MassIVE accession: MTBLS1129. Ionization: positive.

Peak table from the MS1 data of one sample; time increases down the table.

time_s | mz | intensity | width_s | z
131 | 355.671 | 5.5e3 | 1 | -
132 | 185.124 | 7.6e3 | 1 | -
132 | 284.171 | 7.3e3 | 2 | -
132 | 384.557 | 8.0e3 | 2 | 3
132 | 257.979 | 6.8e3 | 3 | -
132 | 126.102 | 5.0e3 | 36 | -
132 | 195.961 | 3.7e3 | 8 | -
132 | 433.567 | 3.6e3 | 2 | 3
133 | 173.081 | 4.5e3 | 3 | -
133 | 446.261 | 2.3e4 | 2 | 1
133 | 334.160 | 2.0e4 | 2 | 1
133 | 402.189 | 1.2e4 | 2 | 2
133 | 254.135 | 7.7e3 | 2 | -
133 | 345.213 | 6.4e3 | 2 | -
133 | 120.080 | 6.2e3 | 2 | -
133 | 386.704 | 6.1e3 | 2 | 2
133 | 349.206 | 4.0e3 | 3 | -
133 | 593.328 | 1.9e4 | 2 | 1
133 | 417.245 | 1.8e4 | 2 | 1
133 | 316.142 | 1.7e4 | 2 | 2
133 | 373.197 | 1.0e4 | 2 | 1
133 | 213.160 | 1.0e4 | 3 | -
133 | 195.064 | 5.2e3 | 2 | -
134 | 356.206 | 1.9e4 | 3 | 2
134 | 256.797 | 9.5e3 | 2 | -
134 | 430.703 | 8.6e3 | 2 | -
134 | 403.156 | 6.7e3 | 2 | -
134 | 334.648 | 6.7e3 | 2 | -
134 | 185.165 | 6.4e3 | 2 | -
134 | 395.170 | 6.0e3 | 2 | 2
134 | 388.151 | 6.0e3 | 2 | 2
134 | 365.908 | 5.5e3 | 1 | -
134 | 392.172 | 5.3e3 | 2 | 2
134 | 561.281 | 4.8e3 | 2 | -
134 | 767.360 | 3.9e3 | 2 | 1
134 | 472.757 | 1.8e4 | 2 | 2
134 | 430.230 | 8.4e3 | 3 | -
134 | 376.198 | 8.2e3 | 3 | 2
134 | 232.930 | 5.9e3 | 3 | -
134 | 600.805 | 4.4e3 | 2 | -
134 | 431.213 | 4.1e3 | 2 | -
134 | 600.546 | 4.0e3 | 2 | 2
134 | 394.715 | 3.9e3 | 2 | -
134 | 530.743 | 3.6e3 | 2 | -
135 | 621.761 | 1.8e4 | 2 | 2
135 | 588.785 | 1.0e4 | 2 | 2
135 | 610.769 | 7.8e3 | 2 | 1
135 | 405.513 | 6.4e3 | 2 | -
135 | 664.247 | 5.2e3 | 2 | 2
135 | 420.258 | 5.0e3 | 2 | -
135 | 426.710 | 4.3e3 | 2 | 2
135 | 661.234 | 4.1e3 | 2 | -
135 | 618.757 | 3.5e3 | 2 | 2
135 | 272.936 | 6.8e3 | 2 | -
135 | 586.336 | 1.3e4 | 2 | 2
135 | 266.648 | 8.2e3 | 2 | -
135 | 403.882 | 8.0e3 | 2 | 3
135 | 480.260 | 7.3e3 | 2 | 2
135 | 532.286 | 5.4e3 | 2 | 1
135 | 285.622 | 5.3e3 | 2 | -
135 | 390.212 | 5.0e3 | 2 | -
135 | 536.805 | 4.5e3 | 2 | -
136 | 466.218 | 4.3e3 | 2 | -
136 | 70.012 | 6.2e3 | 139 | -
136 | 229.152 | 5.3e3 | 3 | -
136 | 270.191 | 4.8e3 | 2 | -
136 | 364.716 | 3.9e3 | 2 | -
136 | 318.179 | 2.0e4 | 2 | -
136 | 373.725 | 9.4e3 | 2 | 2
136 | 318.509 | 9.3e3 | 2 | -
136 | 462.226 | 6.7e3 | 2 | 2
136 | 312.174 | 5.1e3 | 2 | -
136 | 218.974 | 4.9e3 | 11 | -
136 | 495.730 | 4.6e3 | 2 | -
137 | 273.955 | 9.0e3 | 4 | -
137 | 218.977 | 5.0e3 | 7 | -
137 | 257.975 | 6.8e3 | 6 | -
137 | 291.102 | 6.5e3 | 2 | -
137 | 185.023 | 7.9e3 | 54 | -
137 | 359.657 | 7.6e3 | 3 | 2
137 | 308.193 | 6.7e3 | 2 | 2
137 | 680.358 | 4.7e3 | 5 | 1
137 | 560.777 | 4.2e3 | 2 | -
138 | 446.262 | 1.7e4 | 7 | 1
138 | 139.017 | 1.0e4 | 146 | -
138 | 147.035 | 4.5e3 | 27 | -
138 | 240.108 | 3.8e3 | 2 | 3
138 | 207.112 | 3.5e3 | 6 | -
138 | 239.149 | 1.1e4 | 3 | -
138 | 136.062 | 5.5e3 | 6 | -
138 | 201.110 | 3.9e3 | 1 | -
138 | 255.942 | 1.3e4 | 3 | -
138 | 298.097 | 1.2e4 | 4 | 1
138 | 396.891 | 5.5e3 | 2 | -
138 | 257.979 | 6.8e3 | 2 | -
138 | 566.256 | 4.7e3 | 2 | -
139 | 126.992 | 5.5e3 | 21 | -
139 | 428.231 | 3.9e3 | 2 | -
139 | 346.222 | 1.8e4 | 2 | -
139 | 348.176 | 8.8e3 | 2 | -
139 | 629.360 | 7.1e3 | 2 | 1
139 | 423.258 | 4.6e3 | 2 | -
140 | 615.329 | 4.4e3 | 3 | -
140 | 615.125 | 4.4e3 | 2 | -
140 | 401.588 | 4.0e3 | 3 | -
140 | 159.091 | 2.2e4 | 2 | -
140 | 117.057 | 2.0e4 | 2 | -
140 | 132.081 | 1.8e4 | 2 | -
140 | 115.054 | 1.7e4 | 2 | -
140 | 188.318 | 1.5e4 | 2 | -
140 | 130.064 | 1.2e4 | 2 | -
140 | 142.063 | 1.1e4 | 2 | -
140 | 229.152 | 9.8e3 | 4 | -
140 | 145.083 | 7.4e3 | 2 | -
140 | 306.037 | 7.2e3 | 2 | -
140 | 160.075 | 6.0e3 | 2 | -
140 | 302.192 | 4.9e3 | 2 | -
140 | 498.063 | 4.4e3 | 3 | -
140 | 289.049 | 1.5e4 | 2 | -
140 | 622.332 | 8.6e3 | 2 | -
140 | 227.078 | 8.0e3 | 2 | -
140 | 243.044 | 6.5e3 | 2 | -
140 | 622.077 | 6.5e3 | 2 | -
140 | 366.878 | 3.6e3 | 3 | -
141 | 622.321 | 7.0e3 | 3 | 2
141 | 497.867 | 3.9e3 | 3 | -
141 | 590.316 | 1.5e4 | 3 | -
141 | 472.656 | 4.5e3 | 3 | -
141 | 590.310 | 1.7e4 | 3 | 1
141 | 590.060 | 1.3e4 | 3 | 2
141 | 416.246 | 1.0e4 | 3 | 2
141 | 472.454 | 7.8e3 | 2 | -
141 | 472.252 | 6.4e3 | 2 | -
141 | 567.498 | 4.4e3 | 2 | -
141 | 599.798 | 3.9e3 | 2 | -
142 | 566.889 | 2.4e4 | 1 | -
142 | 708.109 | 2.1e4 | 2 | 2
142 | 567.094 | 2.0e4 | 2 | -
142 | 574.484 | 1.1e4 | 2 | -
142 | 567.289 | 9.7e3 | 3 | -
142 | 574.279 | 7.1e3 | 3 | -
142 | 466.224 | 5.2e3 | 2 | -
142 | 594.809 | 4.8e3 | 2 | 2
142 | 529.021 | 3.6e3 | 2 | -
142 | 708.857 | 9.8e3 | 2 | -
142 | 574.679 | 7.0e3 | 2 | -
142 | 734.302 | 6.7e3 | 2 | 1
142 | 717.841 | 6.2e3 | 3 | 2
142 | 529.277 | 5.4e3 | 3 | -
142 | 456.732 | 5.3e3 | 3 | -
142 | 456.476 | 4.8e3 | 3 | -
142 | 717.591 | 4.7e3 | 2 | 2
142 | 297.671 | 1.1e4 | 2 | 2
142 | 386.629 | 8.3e3 | 2 | -
142 | 410.224 | 7.2e3 | 2 | 2
142 | 352.204 | 3.8e3 | 2 | -
143 | 577.262 | 8.6e3 | 2 | -
143 | 257.979 | 6.3e3 | 3 | -
143 | 512.278 | 3.8e3 | 2 | 2
143 | 114.091 | 2.3e4 | 2 | -
143 | 273.955 | 8.2e3 | 9 | -
143 | 218.151 | 7.8e3 | 40 | -
143 | 534.285 | 5.5e3 | 2 | 3
143 | 682.041 | 5.1e3 | 2 | -
143 | 232.927 | 6.6e3 | 11 | -
143 | 509.605 | 3.6e3 | 2 | 3
144 | 437.261 | 2.4e4 | 2 | 2
144 | 692.381 | 5.5e3 | 2 | -
144 | 371.631 | 3.9e3 | 2 | -
144 | 118.122 | 7.1e3 | 25 | -
144 | 414.232 | 5.8e3 | 2 | -
144 | 346.219 | 7.2e3 | 3 | -
144 | 472.927 | 4.8e3 | 2 | -
145 | 473.256 | 4.1e3 | 1 | -
145 | 261.143 | 1.5e4 | 2 | -
145 | 332.172 | 1.4e4 | 1 | -
145 | 455.207 | 1.2e4 | 2 | 3
145 | 676.337 | 1.0e4 | 3 | 2
145 | 341.908 | 9.8e3 | 2 | -
145 | 332.425 | 8.3e3 | 2 | -
145 | 437.571 | 7.7e3 | 2 | -
145 | 443.561 | 7.5e3 | 2 | -
145 | 655.847 | 4.7e3 | 2 | 2
145 | 441.197 | 4.7e3 | 2 | 2
145 | 596.316 | 4.5e3 | 2 | 1
145 | 466.923 | 4.0e3 | 2 | -
145 | 341.659 | 1.1e4 | 1 | 2
145 | 663.332 | 1.1e4 | 2 | 2
145 | 676.590 | 8.0e3 | 2 | -
145 | 450.213 | 8.0e3 | 2 | 3
145 | 332.419 | 7.5e3 | 2 | -
145 | 232.930 | 6.0e3 | 2 | -
145 | 476.716 | 4.7e3 | 2 | -
145 | 601.325 | 3.5e3 | 3 | -
146 | 282.834 | 8.3e3 | 1 | -
146 | 572.291 | 8.1e3 | 2 | 3
146 | 558.289 | 5.8e3 | 3 | -
146 | 429.718 | 4.7e3 | 2 | -
146 | 423.745 | 3.9e3 | 2 | -
146 | 475.918 | 8.3e3 | 2 | 3
146 | 549.753 | 6.7e3 | 2 | 2
146 | 464.570 | 6.0e3 | 2 | 3
146 | 429.469 | 5.3e3 | 2 | -
146 | 558.035 | 5.0e3 | 2 | 2
146 | 288.174 | 4.4e3 | 2 | -
146 | 379.485 | 3.8e3 | 2 | -
146 | 283.175 | 2.2e4 | 2 | -
146 | 362.634 | 1.6e4 | 2 | 2
146 | 627.326 | 6.9e3 | 2 | 2
146 | 321.130 | 3.8e3 | 2 | -
147 | 155.154 | 6.2e3 | 2 | -
147 | 236.070 | 5.5e3 | 1 | -
147 | 381.610 | 5.1e3 | 2 | -
147 | 513.261 | 4.9e3 | 2 | -
147 | 504.933 | 6.1e3 | 3 | -
147 | 126.994 | 5.3e3 | 5 | -
147 | 255.013 | 3.7e3 | 2 | -
148 | 434.872 | 2.3e4 | 2 | 3
148 | 651.806 | 1.5e4 | 2 | 2
148 | 447.525 | 1.3e4 | 2 | 3
148 | 335.895 | 5.3e3 | 2 | -
148 | 218.977 | 4.9e3 | 2 | -
148 | 336.144 | 3.7e3 | 2 | -
148 | 506.269 | 6.9e3 | 2 | 2
148 | 506.519 | 6.6e3 | 2 | -
148 | 218.974 | 4.9e3 | 9 | -
149 | 434.879 | 1.9e4 | 3 | 3
149 | 353.657 | 1.2e4 | 2 | -
149 | 488.285 | 8.9e3 | 2 | 1
149 | 353.909 | 8.6e3 | 3 | -
149 | 483.854 | 6.3e3 | 2 | -
149 | 417.245 | 6.3e3 | 2 | 1
149 | 459.554 | 5.9e3 | 2 | -
149 | 706.293 | 5.5e3 | 3 | 2
149 | 466.207 | 5.3e3 | 2 | 3
149 | 691.364 | 5.2e3 | 2 | 2
149 | 443.689 | 5.0e3 | 2 | -
149 | 454.729 | 4.8e3 | 3 | 2
149 | 474.233 | 4.7e3 | 2 | 3
149 | 630.807 | 4.6e3 | 2 | -
149 | 304.161 | 4.3e3 | 2 | -
149 | 301.118 | 7.0e3 | 3 | -
149 | 236.999 | 5.2e3 | 9 | -
149 | 465.880 | 4.7e3 | 2 | -
149 | 424.902 | 4.4e3 | 2 | -
149 | 715.832 | 1.5e4 | 2 | 2
149 | 490.545 | 9.5e3 | 2 | -
149 | 534.742 | 5.1e3 | 2 | 1
149 | 368.163 | 4.6e3 | 2 | -
149 | 716.844 | 3.7e3 | 2 | -
149 | 502.860 | 3.7e3 | 2 | 3
149 | 505.266 | 8.1e3 | 3 | 3
149 | 384.771 | 6.9e3 | 2 | -
150 | 174.022 | 1.6e4 | 2 | -
150 | 779.853 | 1.3e4 | 3 | 2
150 | 771.869 | 1.0e4 | 3 | 2
150 | 399.920 | 6.7e3 | 2 | 2
150 | 507.591 | 6.7e3 | 2 | 3
150 | 400.172 | 5.6e3 | 2 | -
150 | 465.233 | 1.1e4 | 2 | -
150 | 532.887 | 9.1e3 | 3 | -
150 | 515.248 | 8.5e3 | 3 | 3
150 | 222.147 | 3.9e3 | 2 | -
151 | 269.126 | 2.3e4 | 2 | -
151 | 445.242 | 9.9e3 | 2 | -
151 | 188.069 | 7.0e3 | 3 | -
151 | 285.100 | 5.2e3 | 2 | -
151 | 709.325 | 4.9e3 | 2 | -
151 | 293.189 | 4.5e3 | 2 | -
151 | 198.939 | 2.3e4 | 1 | -
151 | 188.918 | 1.6e4 | 2 | -
151 | 120.080 | 1.1e4 | 1 | -
151 | 229.140 | 4.5e3 | 10 | -
151 | 216.949 | 4.1e3 | 3 | -
151 | 364.186 | 1.3e4 | 3 | -
152 | 402.418 | 2.3e4 | 3 | -
152 | 490.212 | 2.2e4 | 3 | 1
152 | 776.360 | 1.9e4 | 2 | 2
152 | 488.282 | 1.8e4 | 2 | -
152 | 388.682 | 1.8e4 | 3 | 2
152 | 530.556 | 1.8e4 | 2 | 3
152 | 617.324 | 1.7e4 | 3 | -
152 | 388.932 | 1.6e4 | 2 | -
152 | 490.540 | 1.6e4 | 3 | -
152 | 393.431 | 1.5e4 | 2 | -
152 | 803.316 | 1.3e4 | 2 | 1
152 | 528.557 | 1.1e4 | 2 | -
152 | 521.738 | 1.1e4 | 2 | 2
152 | 396.670 | 9.0e3 | 2 | -
152 | 541.205 | 8.0e3 | 2 | -
152 | 622.293 | 7.8e3 | 2 | -
152 | 398.421 | 7.5e3 | 2 | 2
152 | 490.881 | 7.0e3 | 2 | -
152 | 745.380 | 7.0e3 | 1 | -
152 | 504.911 | 6.3e3 | 2 | -
152 | 314.344 | 6.1e3 | 2 | -
152 | 814.304 | 5.2e3 | 1 | 2
152 | 543.869 | 5.2e3 | 2 | -
152 | 765.655 | 5.0e3 | 1 | 2
152 | 528.221 | 4.4e3 | 2 | -
152 | 537.884 | 4.2e3 | 3 | -
152 | 806.315 | 3.9e3 | 1 | 2
152 | 525.573 | 3.6e3 | 3 | -
152 | 548.531 | 1.1e4 | 2 | 3
152 | 417.244 | 1.0e4 | 2 | -
152 | 795.325 | 9.6e3 | 2 | 2
152 | 398.170 | 9.2e3 | 2 | -
152 | 842.374 | 7.1e3 | 2 | 1
152 | 557.250 | 6.9e3 | 1 | 2
152 | 457.213 | 6.8e3 | 2 | -
152 | 517.775 | 6.5e3 | 2 | -
152 | 304.157 | 5.3e3 | 2 | -
152 | 411.647 | 5.2e3 | 2 | -
152 | 411.900 | 5.0e3 | 2 | -
152 | 396.417 | 4.8e3 | 2 | 1
152 | 688.362 | 4.8e3 | 2 | -
152 | 295.125 | 4.4e3 | 2 | -
152 | 406.160 | 4.0e3 | 2 | -
152 | 146.059 | 3.9e3 | 3 | -
152 | 568.537 | 3.7e3 | 2 | 3
152 | 594.804 | 1.8e4 | 2 | 2
152 | 437.753 | 1.2e4 | 2 | 2
152 | 521.267 | 6.4e3 | 2 | -
152 | 456.725 | 5.9e3 | 2 | -
152 | 304.822 | 5.8e3 | 2 | -
152 | 307.392 | 5.0e3 | 2 | -
152 | 737.845 | 3.9e3 | 2 | -
152 | 305.151 | 3.7e3 | 3 | -
153 | 409.520 | 1.1e4 | 2 | 3
153 | 560.584 | 8.7e3 | 2 | -
153 | 820.902 | 8.2e3 | 2 | 2
153 | 460.927 | 6.7e3 | 2 | 3
153 | 588.526 | 5.8e3 | 1 | 2
153 | 366.216 | 3.6e3 | 4 | -
153 | 588.777 | 6.8e3 | 2 | -
153 | 263.138 | 6.3e3 | 2 | -
153 | 215.092 | 5.9e3 | 10 | -
153 | 471.224 | 4.4e3 | 2 | -
153 | 365.159 | 4.0e3 | 2 | -
153 | 656.319 | 4.0e3 | 2 | -
153 | 344.226 | 1.8e4 | 2 | 1
153 | 130.158 | 4.9e3 | 7 | -
153 | 471.217 | 4.3e3 | 4 | -
153 | 416.223 | 3.8e3 | 2 | 3
154 | 481.220 | 1.6e4 | 2 | 2
154 | 350.183 | 7.6e3 | 2 | -
154 | 147.035 | 5.1e3 | 18 | -
154 | 359.149 | 4.0e3 | 1 | -
154 | 255.945 | 1.3e4 | 4 | -
154 | 519.246 | 8.3e3 | 2 | 2
154 | 381.674 | 3.9e3 | 2 | -
154 | 255.013 | 3.6e3 | 3 | -
154 | 547.760 | 2.5e4 | 2 | 2
154 | 378.156 | 1.1e4 | 2 | 3
154 | 273.955 | 7.3e3 | 6 | -
154 | 566.731 | 4.4e3 | 2 | 2
155 | 358.202 | 7.2e3 | 2 | -
155 | 463.908 | 4.6e3 | 2 | 3
155 | 491.752 | 6.6e3 | 2 | 1
155 | 526.041 | 3.6e3 | 2 | -
155 | 472.284 | 3.6e3 | 3 | -
155 | 401.837 | 1.4e4 | 2 | 3
155 | 386.732 | 8.6e3 | 2 | 2
155 | 168.024 | 4.9e3 | 83 | -
155 | 459.993 | 3.9e3 | 3 | -
155 | 460.236 | 3.8e3 | 2 | -
155 | 345.201 | 3.6e3 | 2 | -
156 | 255.942 | 1.4e4 | 10 | -
156 | 554.288 | 7.9e3 | 2 | -
156 | 461.271 | 6.0e3 | 2 | -
156 | 993.304 | 5.8e3 | 3 | -
156 | 715.502 | 5.4e3 | 2 | -
156 | 218.974 | 5.2e3 | 5 | -
156 | 494.034 | 5.1e3 | 3 | -
156 | 129.979 | 4.9e3 | 67 | -
156 | 394.855 | 4.0e3 | 3 | -
156 | 827.922 | 2.4e4 | 2 | 3
156 | 828.426 | 2.2e4 | 2 | -
156 | 710.371 | 2.1e4 | 3 | -
156 | 710.508 | 1.5e4 | 2 | -
156 | 621.323 | 1.5e4 | 2 | -
156 | 621.445 | 1.2e4 | 2 | -
156 | 709.651 | 1.1e4 | 2 | -
156 | 621.200 | 9.6e3 | 2 | -
156 | 621.574 | 9.6e3 | 2 | -
156 | 827.757 | 9.1e3 | 2 | 1
156 | 993.511 | 8.2e3 | 2 | -
156 | 834.409 | 8.1e3 | 2 | -
156 | 993.704 | 8.0e3 | 2 | -
156 | 834.749 | 6.0e3 | 2 | -
156 | 834.246 | 5.5e3 | 3 | 3
156 | 456.232 | 5.3e3 | 2 | -
156 | 993.907 | 5.3e3 | 2 | -
156 | 715.646 | 4.5e3 | 1 | -
156 | 994.109 | 3.7e3 | 2 | -
156 | 494.527 | 3.6e3 | 2 | -
156 | 671.776 | 1.3e4 | 2 | 2
156 | 460.838 | 1.0e4 | 2 | 3
156 | 452.729 | 7.5e3 | 3 | 2
156 | 663.796 | 6.1e3 | 2 | -
